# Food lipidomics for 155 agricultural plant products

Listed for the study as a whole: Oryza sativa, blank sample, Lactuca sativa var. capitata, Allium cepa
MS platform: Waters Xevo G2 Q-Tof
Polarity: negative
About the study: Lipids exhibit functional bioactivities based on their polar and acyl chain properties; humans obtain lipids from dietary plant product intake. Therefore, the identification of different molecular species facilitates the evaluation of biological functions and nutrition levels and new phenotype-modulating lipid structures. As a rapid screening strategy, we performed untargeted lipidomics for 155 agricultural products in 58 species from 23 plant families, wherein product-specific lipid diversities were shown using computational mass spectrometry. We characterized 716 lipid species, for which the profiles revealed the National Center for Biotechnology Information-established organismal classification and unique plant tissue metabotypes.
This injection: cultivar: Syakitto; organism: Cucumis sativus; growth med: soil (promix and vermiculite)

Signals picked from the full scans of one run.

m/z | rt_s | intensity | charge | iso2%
255.8249 | 649 | 2.8e2 | - | -
757.4472 | 649 | 2.0e2 | - | -
671.4684 | 649 | 6.5e2 | - | -
197.8092 | 649 | 6.0e2 | - | -
322.7138 | 649 | 3.8e2 | - | -
182.8391 | 649 | 3.5e2 | - | -
672.4745 | 650 | 4.2e2 | 1 | -
693.4486 | 650 | 7.7e2 | - | -
219.8464 | 650 | 4.5e2 | - | -
692.4466 | 650 | 2.6e2 | - | -
123.0556 | 650 | 2.4e2 | - | -
671.4587 | 651 | 7.8e2 | - | -
324.7202 | 651 | 2.3e2 | - | -
670.4513 | 651 | 4.1e2 | - | -
694.4423 | 651 | 3.2e2 | - | -
195.8135 | 652 | 4.3e2 | - | -
127.0517 | 652 | 2.1e2 | - | -
257.8237 | 652 | 2.0e2 | - | -
938.5487 | 652 | 2.6e2 | - | -
136.0521 | 652 | 2.2e2 | - | -
939.5304 | 653 | 2.5e2 | - | -
670.4608 | 653 | 4.0e2 | - | -
180.8370 | 653 | 6.8e2 | - | -
754.4297 | 653 | 3.6e2 | - | -
134.0348 | 653 | 2.6e2 | - | -
110.0367 | 653 | 2.0e2 | - | -
167.8785 | 653 | 2.0e2 | - | -
197.8114 | 653 | 4.2e2 | - | -
144.8832 | 653 | 3.9e2 | - | -
937.5329 | 653 | 3.9e2 | - | -
758.4585 | 654 | 2.5e2 | - | -
181.9376 | 654 | 2.1e2 | - | -
299.2030 | 654 | 5.2e2 | - | -
671.4590 | 654 | 7.2e2 | - | -
231.9358 | 654 | 2.2e2 | - | -
694.4502 | 655 | 3.9e2 | - | -
756.4465 | 655 | 3.3e2 | - | -
243.9554 | 655 | 2.4e2 | - | -
320.7184 | 655 | 3.6e2 | - | -
134.0326 | 655 | 2.0e2 | - | -
199.8057 | 656 | 3.2e2 | - | -
107.0234 | 656 | 2.1e2 | - | -
938.5327 | 656 | 3.6e2 | - | -
123.0592 | 656 | 3.4e2 | - | -
148.0528 | 656 | 2.1e2 | - | -
694.4577 | 656 | 4.3e2 | - | -
106.0438 | 656 | 3.1e2 | - | -
195.8153 | 656 | 2.7e2 | - | -
121.0418 | 656 | 2.1e2 | - | -
197.8087 | 657 | 5.1e2 | - | -
195.8099 | 657 | 7.5e2 | - | -
670.4589 | 657 | 6.8e2 | - | -
695.4679 | 658 | 6.2e2 | - | -
146.9674 | 658 | 3.9e2 | - | -
148.0496 | 658 | 2.9e2 | - | -
180.8568 | 658 | 2.6e2 | - | -
106.0398 | 658 | 2.6e2 | - | -
261.8939 | 658 | 2.0e2 | - | -
320.7146 | 659 | 3.1e2 | - | -
754.4344 | 659 | 2.4e2 | - | -
322.7130 | 660 | 4.7e2 | - | -
672.4681 | 660 | 3.5e2 | - | -
121.0427 | 660 | 1.9e2 | - | -
123.0553 | 661 | 3.3e2 | - | -
937.5309 | 661 | 3.2e2 | - | -
951.5149 | 661 | 2.8e2 | - | -
257.8191 | 661 | 2.6e2 | - | -
142.8804 | 661 | 2.6e2 | - | -
937.5450 | 661 | 2.2e2 | - | -
243.9544 | 661 | 2.1e2 | - | -
134.0351 | 662 | 2.0e2 | - | -
428.6246 | 662 | 2.9e2 | - | -
137.0364 | 662 | 2.9e2 | - | -
142.8851 | 662 | 2.6e2 | - | -
187.9449 | 662 | 2.2e2 | - | -
430.6365 | 662 | 2.2e2 | - | -
299.2026 | 663 | 5.7e2 | - | -
691.4388 | 663 | 6.0e2 | - | -
195.8152 | 663 | 5.3e2 | - | -
732.4442 | 663 | 4.0e2 | - | -
219.8479 | 663 | 3.1e2 | - | -
243.9012 | 663 | 2.0e2 | - | -
124.0522 | 664 | 2.9e2 | - | -
197.8088 | 664 | 7.6e2 | - | -
219.8421 | 664 | 2.5e2 | - | -
692.4447 | 664 | 2.8e2 | - | -
106.0429 | 664 | 2.4e2 | - | -
694.4501 | 664 | 4.5e2 | - | -
144.8814 | 664 | 4.0e2 | - | -
756.4548 | 664 | 3.0e2 | - | -
695.4621 | 665 | 4.3e2 | - | -
142.8856 | 665 | 3.3e2 | - | -
180.8610 | 665 | 2.7e2 | - | -
727.4200 | 665 | 2.6e2 | - | -
320.7225 | 665 | 3.4e2 | - | -
671.4694 | 666 | 7.0e2 | - | -
195.8123 | 666 | 3.4e2 | - | -
122.0322 | 666 | 2.8e2 | - | -
485.2925 | 666 | 2.4e2 | - | -
324.7114 | 666 | 2.9e2 | - | -
146.9651 | 667 | 2.9e2 | - | -
299.2040 | 667 | 7.7e2 | - | -
693.4571 | 667 | 6.7e2 | - | -
144.8782 | 667 | 3.1e2 | - | -
951.5168 | 667 | 3.0e2 | - | -
324.7201 | 667 | 2.8e2 | - | -
243.9043 | 667 | 2.2e2 | - | -
148.0537 | 668 | 2.3e2 | - | -
123.0574 | 668 | 3.7e2 | - | -
124.0496 | 668 | 2.6e2 | - | -
695.4723 | 668 | 6.0e2 | - | -
197.8073 | 668 | 4.0e2 | - | -
937.5387 | 668 | 3.0e2 | - | -
134.0354 | 668 | 2.4e2 | - | -
146.9691 | 669 | 4.8e2 | - | -
754.4150 | 669 | 3.1e2 | - | -
187.9449 | 669 | 2.5e2 | - | -
219.8385 | 669 | 1.9e2 | - | -
125.0319 | 669 | 4.0e2 | - | -
318.7179 | 669 | 2.1e2 | - | -
697.4781 | 669 | 2.2e2 | - | -
159.9810 | 669 | 2.2e2 | - | -
756.4415 | 669 | 2.2e2 | - | -
691.4371 | 670 | 7.1e2 | - | -
158.8919 | 670 | 5.2e2 | - | -
123.0576 | 670 | 2.8e2 | - | -
199.8047 | 670 | 2.1e2 | - | -
144.8836 | 670 | 3.7e2 | - | -
430.6358 | 670 | 2.8e2 | - | -
106.0385 | 670 | 2.0e2 | - | -
671.4636 | 670 | 7.4e2 | - | -
694.4504 | 670 | 3.3e2 | - | -
485.2745 | 670 | 2.2e2 | - | -
197.8115 | 671 | 4.9e2 | - | -
195.8117 | 671 | 5.9e2 | - | -
199.8006 | 671 | 2.3e2 | - | -
159.9737 | 671 | 2.4e2 | - | -
697.4849 | 671 | 2.1e2 | - | -
221.8424 | 671 | 2.1e2 | - | -
142.8838 | 671 | 2.0e2 | - | -
150.0636 | 672 | 2.3e2 | - | -
124.0511 | 672 | 2.0e2 | - | -
694.4588 | 673 | 4.2e2 | - | -
197.8075 | 673 | 3.6e2 | - | -
732.4375 | 673 | 3.5e2 | - | -
180.8630 | 673 | 3.0e2 | - | -
219.8488 | 673 | 2.7e2 | - | -
148.0522 | 673 | 2.2e2 | - | -
243.9010 | 673 | 3.0e2 | - | -
695.4597 | 674 | 3.4e2 | - | -
322.7208 | 674 | 2.8e2 | - | -
696.4670 | 674 | 2.6e2 | - | -
142.8855 | 674 | 2.5e2 | - | -
195.8100 | 674 | 4.7e2 | - | -
146.9690 | 674 | 3.8e2 | - | -
123.0573 | 674 | 2.4e2 | - | -
734.4526 | 674 | 2.1e2 | - | -
299.1995 | 674 | 5.3e2 | - | -
670.4554 | 674 | 5.0e2 | - | -
320.7225 | 674 | 2.8e2 | - | -
756.4521 | 674 | 2.6e2 | - | -
197.8114 | 675 | 7.1e2 | - | -
691.4258 | 675 | 7.1e2 | 1 | -
121.0413 | 675 | 2.3e2 | - | -
697.4985 | 675 | 3.0e2 | - | -
754.4303 | 675 | 2.5e2 | - | -
324.7168 | 675 | 1.9e2 | - | -
692.4430 | 675 | 4.0e2 | - | -
672.4791 | 675 | 3.8e2 | - | -
672.4689 | 676 | 3.0e2 | - | -
199.8055 | 676 | 2.8e2 | - | -
182.8394 | 676 | 2.1e2 | - | -
219.8454 | 676 | 2.7e2 | - | -
144.8811 | 676 | 4.4e2 | - | -
937.5306 | 676 | 4.2e2 | - | -
732.4438 | 676 | 2.5e2 | - | -
243.9515 | 676 | 2.3e2 | - | -
137.0354 | 676 | 2.1e2 | - | -
691.4467 | 677 | 5.0e2 | - | -
695.4628 | 677 | 3.2e2 | - | -
187.9429 | 677 | 2.5e2 | - | -
432.6242 | 677 | 2.4e2 | - | -
146.9688 | 677 | 3.6e2 | - | -
159.9754 | 677 | 4.8e2 | - | -
106.0392 | 677 | 2.4e2 | - | -
257.8188 | 677 | 2.4e2 | - | -
695.4743 | 678 | 4.7e2 | - | -
694.4552 | 678 | 3.5e2 | - | -
219.8501 | 678 | 3.3e2 | - | -
136.0545 | 678 | 2.4e2 | - | -
197.8079 | 678 | 5.1e2 | - | -
938.5281 | 678 | 2.7e2 | - | -
734.4372 | 678 | 3.0e2 | - | -
691.4351 | 678 | 5.9e2 | - | -
756.4506 | 678 | 2.8e2 | - | -
299.2034 | 679 | 6.2e2 | - | -
130.0414 | 679 | 2.2e2 | - | -
670.4551 | 680 | 5.7e2 | - | -
322.7179 | 680 | 4.1e2 | - | -
692.4401 | 680 | 5.1e2 | - | -
697.4761 | 680 | 5.1e2 | - | -
219.8444 | 680 | 3.2e2 | - | -
106.0431 | 680 | 3.1e2 | - | -
696.4561 | 680 | 2.0e2 | - | -
199.8082 | 681 | 3.9e2 | - | -
938.5321 | 681 | 2.5e2 | - | -
107.0234 | 681 | 2.9e2 | - | -
696.4752 | 682 | 3.5e2 | - | -
124.0535 | 682 | 2.3e2 | - | -
187.9442 | 682 | 2.2e2 | - | -
101.9300 | 682 | 4.4e2 | - | -
162.8945 | 682 | 2.9e2 | - | -
106.0414 | 682 | 2.2e2 | - | -
754.4332 | 682 | 2.0e2 | - | -
197.8081 | 683 | 7.6e2 | - | -
322.7206 | 683 | 2.5e2 | - | -
732.4391 | 683 | 3.2e2 | - | -
756.4404 | 683 | 3.2e2 | - | -
134.0373 | 683 | 2.8e2 | - | -
219.8464 | 683 | 4.5e2 | - | -
199.8096 | 683 | 2.7e2 | - | -
148.0490 | 684 | 2.4e2 | - | -
318.7232 | 684 | 3.4e2 | - | -
694.4517 | 684 | 7.1e2 | - | -
159.9760 | 684 | 2.3e2 | - | -
221.8450 | 685 | 3.3e2 | - | -
123.0546 | 685 | 2.2e2 | - | -
142.8839 | 685 | 4.1e2 | - | -
938.5487 | 686 | 3.6e2 | - | -
691.4300 | 686 | 4.9e2 | 1 | -
219.8535 | 686 | 2.7e2 | - | -
187.9418 | 686 | 2.4e2 | - | -
732.4526 | 686 | 3.5e2 | - | -
320.7172 | 687 | 3.6e2 | - | -
127.0472 | 687 | 2.3e2 | - | -
322.7203 | 687 | 3.5e2 | - | -
324.7131 | 687 | 2.1e2 | - | -
204.9340 | 687 | 2.0e2 | - | -
697.4903 | 687 | 2.7e2 | - | -
221.8398 | 687 | 2.2e2 | - | -
144.8829 | 688 | 4.3e2 | - | -
697.4780 | 689 | 2.1e2 | - | -
162.8969 | 689 | 2.4e2 | - | -
691.4413 | 689 | 6.9e2 | - | -
322.7151 | 689 | 3.9e2 | - | -
158.9772 | 690 | 7.3e2 | - | -
319.2326 | 690 | 2.6e2 | - | -
754.4219 | 690 | 2.6e2 | - | -
146.9651 | 690 | 5.9e2 | - | -
106.0367 | 690 | 3.0e2 | - | -
693.4520 | 690 | 7.3e2 | - | -
299.1980 | 690 | 6.3e2 | - | -
691.4313 | 691 | 5.8e2 | - | -
755.4344 | 691 | 2.0e2 | - | -
320.7154 | 691 | 4.3e2 | - | -
695.4656 | 691 | 5.4e2 | 1 | -
694.4546 | 691 | 2.6e2 | - | -
733.4397 | 692 | 3.1e2 | - | -
180.8606 | 692 | 2.2e2 | - | -
197.8124 | 692 | 5.5e2 | - | -
101.9372 | 692 | 1.9e2 | - | -
142.8802 | 693 | 6.8e2 | - | -
107.0256 | 693 | 2.8e2 | - | -
756.4416 | 693 | 3.7e2 | - | -
695.4769 | 693 | 3.5e2 | - | -
754.4408 | 693 | 2.8e2 | - | -
288.7550 | 693 | 2.3e2 | - | -
670.4581 | 693 | 4.7e2 | - | -
201.9399 | 693 | 4.6e2 | - | -
199.7952 | 693 | 2.3e2 | - | -
318.7141 | 693 | 2.3e2 | - | -
693.4480 | 694 | 7.3e2 | - | -
221.8462 | 694 | 3.2e2 | - | -
187.9415 | 694 | 3.0e2 | - | -
106.0404 | 694 | 2.9e2 | - | -
123.0533 | 694 | 2.8e2 | - | -
219.8439 | 694 | 5.0e2 | - | -
101.9317 | 694 | 2.0e2 | - | -
144.8809 | 695 | 3.6e2 | - | -
697.4675 | 695 | 3.1e2 | - | -
299.2055 | 695 | 3.6e2 | - | -
123.0580 | 695 | 2.3e2 | - | -
732.4371 | 695 | 3.1e2 | - | -
148.0528 | 695 | 1.9e2 | - | -
691.4333 | 696 | 6.2e2 | - | -
132.0551 | 696 | 6.3e2 | - | -
692.4280 | 696 | 2.2e2 | - | -
197.8090 | 696 | 4.4e2 | - | -
951.5049 | 696 | 2.0e2 | - | -
195.8081 | 697 | 4.4e2 | - | -
672.4510 | 697 | 4.3e2 | - | -
299.2050 | 697 | 5.0e2 | - | -
255.8236 | 697 | 2.8e2 | - | -
299.2007 | 697 | 5.7e2 | - | -
231.9329 | 697 | 2.3e2 | - | -
162.8913 | 697 | 2.0e2 | - | -
671.4692 | 698 | 7.3e2 | - | -
107.0217 | 698 | 2.7e2 | - | -
120.0580 | 698 | 2.1e2 | - | -
322.7188 | 698 | 3.6e2 | - | -
219.8466 | 698 | 3.2e2 | - | -
754.4420 | 698 | 2.6e2 | - | -
142.8827 | 699 | 3.3e2 | - | -
124.0491 | 699 | 2.1e2 | - | -
691.4406 | 699 | 6.6e2 | - | -
670.4620 | 699 | 5.7e2 | - | -
197.8095 | 699 | 4.9e2 | - | -
734.4561 | 699 | 2.1e2 | - | -
123.0618 | 699 | 2.0e2 | - | -
695.4737 | 699 | 5.3e2 | - | -
754.4248 | 699 | 4.1e2 | - | -
130.0452 | 699 | 2.4e2 | - | -
693.4541 | 700 | 6.8e2 | - | -
322.7093 | 700 | 2.7e2 | - | -
148.0515 | 700 | 2.2e2 | - | -
693.4470 | 701 | 5.3e2 | - | -
673.4856 | 701 | 2.0e2 | - | -
694.4600 | 701 | 4.2e2 | - | -
195.8116 | 701 | 3.0e2 | - | -
938.5310 | 701 | 2.3e2 | - | -
755.4311 | 701 | 2.1e2 | - | -
189.8596 | 701 | 2.1e2 | - | -
221.8440 | 701 | 2.1e2 | - | -
732.4494 | 701 | 2.9e2 | - | -
182.8633 | 701 | 2.5e2 | - | -
776.4403 | 702 | 2.0e2 | - | -
692.4492 | 702 | 2.6e2 | - | -
320.7217 | 702 | 4.1e2 | - | -
139.0503 | 702 | 2.1e2 | - | -
144.8813 | 703 | 4.6e2 | - | -
146.8820 | 703 | 3.6e2 | - | -
130.0414 | 703 | 4.0e2 | - | -
201.9521 | 703 | 2.4e2 | - | -
199.8059 | 703 | 3.4e2 | - | -
142.8851 | 703 | 2.6e2 | - | -
732.4419 | 704 | 4.1e2 | - | -
195.8174 | 704 | 3.8e2 | - | -
670.4566 | 704 | 4.1e2 | - | -
148.0498 | 704 | 2.3e2 | - | -
776.4141 | 704 | 2.0e2 | - | -
754.4233 | 705 | 4.0e2 | - | -
937.5422 | 705 | 3.6e2 | - | -
195.8117 | 705 | 6.0e2 | - | -
123.0556 | 705 | 3.0e2 | - | -
692.4365 | 705 | 1.9e2 | - | -
696.4661 | 706 | 3.3e2 | - | -
694.4523 | 706 | 2.6e2 | - | -
187.9430 | 706 | 3.2e2 | - | -
159.9739 | 706 | 3.9e2 | - | -
142.8855 | 706 | 3.0e2 | - | -
139.0094 | 706 | 2.9e2 | - | -
286.7624 | 706 | 2.0e2 | - | -
138.0260 | 707 | 2.1e2 | - | -
695.4663 | 707 | 4.7e2 | - | -
952.5278 | 707 | 2.6e2 | - | -
121.0396 | 707 | 2.5e2 | - | -
148.0509 | 708 | 3.0e2 | - | -
320.7169 | 708 | 3.8e2 | - | -
430.6306 | 708 | 2.0e2 | - | -
938.5453 | 708 | 4.5e2 | - | -
139.0064 | 708 | 2.2e2 | - | -
754.4327 | 708 | 2.0e2 | - | -
299.2040 | 709 | 5.9e2 | - | -
142.8819 | 709 | 3.6e2 | - | -
432.6217 | 709 | 2.5e2 | - | -
756.4560 | 709 | 3.9e2 | - | -
137.0361 | 709 | 2.3e2 | - | -
937.5365 | 710 | 4.9e2 | - | -
144.8833 | 710 | 5.9e2 | - | -
324.7136 | 710 | 3.4e2 | - | -
732.4500 | 710 | 2.9e2 | - | -
134.0387 | 710 | 2.6e2 | - | -
123.0595 | 710 | 2.3e2 | - | -
212.8491 | 711 | 2.6e2 | - | -
733.4478 | 711 | 2.2e2 | - | -
734.4467 | 711 | 3.1e2 | - | -
691.4357 | 712 | 6.0e2 | - | -
146.9680 | 712 | 3.9e2 | - | -
219.8441 | 713 | 3.0e2 | - | -
692.4442 | 713 | 4.0e2 | - | -
319.2256 | 713 | 2.3e2 | - | -
257.8193 | 713 | 2.9e2 | - | -
127.0504 | 714 | 2.6e2 | - | -
696.4711 | 714 | 3.4e2 | - | -
124.0530 | 714 | 2.3e2 | - | -
157.9306 | 714 | 2.1e2 | - | -
286.7523 | 714 | 1.9e2 | - | -
672.4585 | 714 | 4.1e2 | - | -
692.4290 | 715 | 3.3e2 | - | -
758.4610 | 715 | 3.2e2 | - | -
199.8055 | 715 | 3.1e2 | - | -
299.2021 | 715 | 7.4e2 | - | -
754.4362 | 715 | 3.3e2 | - | -
134.0351 | 715 | 2.8e2 | - | -
130.0439 | 715 | 2.1e2 | - | -
122.0353 | 715 | 2.0e2 | - | -
754.4438 | 715 | 3.7e2 | - | -
691.4284 | 716 | 6.1e2 | - | -
144.8822 | 716 | 3.9e2 | - | -
729.4093 | 716 | 2.4e2 | - | -
